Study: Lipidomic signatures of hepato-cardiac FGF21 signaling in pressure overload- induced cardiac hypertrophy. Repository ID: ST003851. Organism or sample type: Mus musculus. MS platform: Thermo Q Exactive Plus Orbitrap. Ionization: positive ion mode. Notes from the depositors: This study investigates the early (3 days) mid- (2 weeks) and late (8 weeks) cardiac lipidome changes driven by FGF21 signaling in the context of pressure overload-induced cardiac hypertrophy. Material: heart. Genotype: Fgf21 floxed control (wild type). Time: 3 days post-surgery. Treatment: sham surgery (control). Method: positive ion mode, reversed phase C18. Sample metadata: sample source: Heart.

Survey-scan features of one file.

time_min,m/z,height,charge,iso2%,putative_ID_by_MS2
16.06,865.8042,1.0e7,-,-,
16.06,549.4872,9.4e6,-,-,C35H65O4+
16.06,906.8465,8.5e6,1,21,
16.06,906.7896,5.1e6,1,-,
16.06,904.8325,3.7e6,-,-,
16.06,864.7820,2.6e6,-,-,
16.06,962.8158,2.3e6,-,-,C62H104O6 [M+NH4]+
16.09,848.7666,1.0e9,1,16,TG 50:2; C53H98O6 [M+NH4]+
16.09,918.8462,3.0e7,1,22,
16.09,890.8160,2.1e7,1,-,
16.09,575.5027,1.7e7,1,-,C37H67O4+
16.09,932.8624,1.1e7,1,22,
16.09,577.5186,7.3e6,1,8,
16.09,890.7956,3.8e6,1,-,
16.09,879.7405,3.3e6,1,13,
16.09,853.7255,2.2e6,1,-,
16.12,874.7796,1.9e9,1,15,
16.12,900.7942,1.1e9,1,18,
16.12,944.8620,4.0e7,1,-,
16.12,916.8307,2.8e7,1,20,
16.12,601.5185,1.8e7,1,-,C39H69O4+
16.12,958.8779,1.5e7,1,22,
16.12,551.5028,5.6e6,1,-,
16.12,916.8105,5.3e6,1,-,
16.12,857.7586,4.4e6,1,-,
16.12,603.5347,3.1e6,1,-,
16.12,958.8513,2.1e6,1,-,
16.15,926.8135,1.1e8,1,25,
16.15,970.8776,3.7e7,1,-,
16.15,942.8471,2.6e7,1,24,
16.15,984.8936,1.6e7,1,24,
16.15,996.8930,6.9e6,1,-,
16.15,970.8525,6.5e6,1,54,
16.15,942.8248,4.5e6,1,-,
16.15,905.7547,3.8e6,1,-,
16.15,1010.9092,3.0e6,-,-,
16.15,984.8673,2.2e6,1,-,
16.19,950.8148,7.5e7,1,10,
16.19,924.8002,7.0e7,1,23,TG 56:6; C59H102O6 [M+NH4]+
16.19,976.8307,2.0e7,1,-,
16.19,1002.8469,6.1e6,1,-,TG 62:9; C65H108O6 [M+NH4]+
16.19,994.8781,5.8e6,1,-,
16.19,1020.8939,5.6e6,-,-,
16.19,976.8059,2.7e6,1,-,
16.22,862.7846,5.9e7,1,17,TG 51:2; C54H100O6 [M+NH4]+
16.22,836.7696,3.6e7,1,-,TG 49:1; C52H98O6 [M+NH4]+
16.22,810.7548,3.9e6,1,-,
16.22,889.7841,2.9e6,-,-,
16.26,888.7985,7.6e7,1,-,
16.26,914.8162,2.8e7,1,-,
16.29,908.8059,4.7e6,-,-,C59H106NO5+
16.29,1022.9087,2.9e6,1,-,
16.29,882.7904,2.4e6,-,-,
16.29,940.8316,2.3e6,-,-,
16.29,1036.9239,2.2e6,1,-,
16.33,934.8211,2.5e6,1,-,
16.33,964.8314,2.3e6,-,-,C62H106O6 [M+NH4]+
16.36,876.7956,1.3e9,1,13,
16.36,850.7843,9.3e8,1,16,
16.36,877.7982,6.4e8,1,5,
16.36,824.7704,4.8e7,1,18,
16.36,577.5184,3.8e7,1,-,C37H69O4+
16.36,946.8774,3.7e7,1,26,
16.36,920.8610,3.1e7,1,20,
16.36,603.5340,2.0e7,1,-,C39H71O4+
16.36,892.8319,1.9e7,1,21,
16.36,960.8935,1.4e7,1,25,
16.36,934.8779,1.1e7,1,16,
16.36,551.5027,8.7e6,1,-,C35H67O4+
16.36,918.8254,5.0e6,1,-,
16.36,892.8115,3.8e6,1,-,
16.36,186.0577,2.9e6,-,-,
16.36,881.7557,2.5e6,1,-,
16.36,960.8675,2.1e6,1,24,
16.39,902.8097,7.9e8,1,15,TG 54:3; C57H104O6 [M+NH4]+
16.39,928.8300,1.1e8,1,22,
16.39,972.8935,2.9e7,1,-,
16.39,918.8463,2.9e7,1,10,
16.39,944.8626,2.3e7,1,29,
16.39,928.8076,2.1e7,1,-,
16.39,986.9093,1.1e7,1,29,
16.39,998.9091,5.0e6,1,-,
16.39,943.8422,4.7e6,1,44,
16.39,972.8676,3.8e6,1,75,
16.39,907.7710,2.9e6,1,-,
16.39,575.5026,2.7e6,1,-,C37H67O4+
16.39,601.5185,2.7e6,1,-,C39H70O5 [M+H-H2O]+
16.42,954.8458,1.8e7,1,-,
16.42,970.8788,3.1e6,1,-,
16.46,952.8318,1.4e7,1,27,TG 58:6; C61H106O6 [M+NH4]+
16.46,978.8470,1.2e7,1,5,
16.46,1004.8626,4.7e6,1,-,TG 62:8; C65H110O6 [M+NH4]+
16.46,1030.8786,2.8e6,1,-,
16.49,890.8149,3.5e7,1,-,
16.49,864.8009,2.6e7,1,17,TG 51:1; C54H102O6 [M+NH4]+
16.49,916.8318,1.8e7,1,-,
16.53,942.8479,3.8e6,-,-,
16.56,936.8371,3.3e6,1,-,
16.56,886.8228,2.1e6,1,-,
16.60,962.8524,2.9e6,1,-,
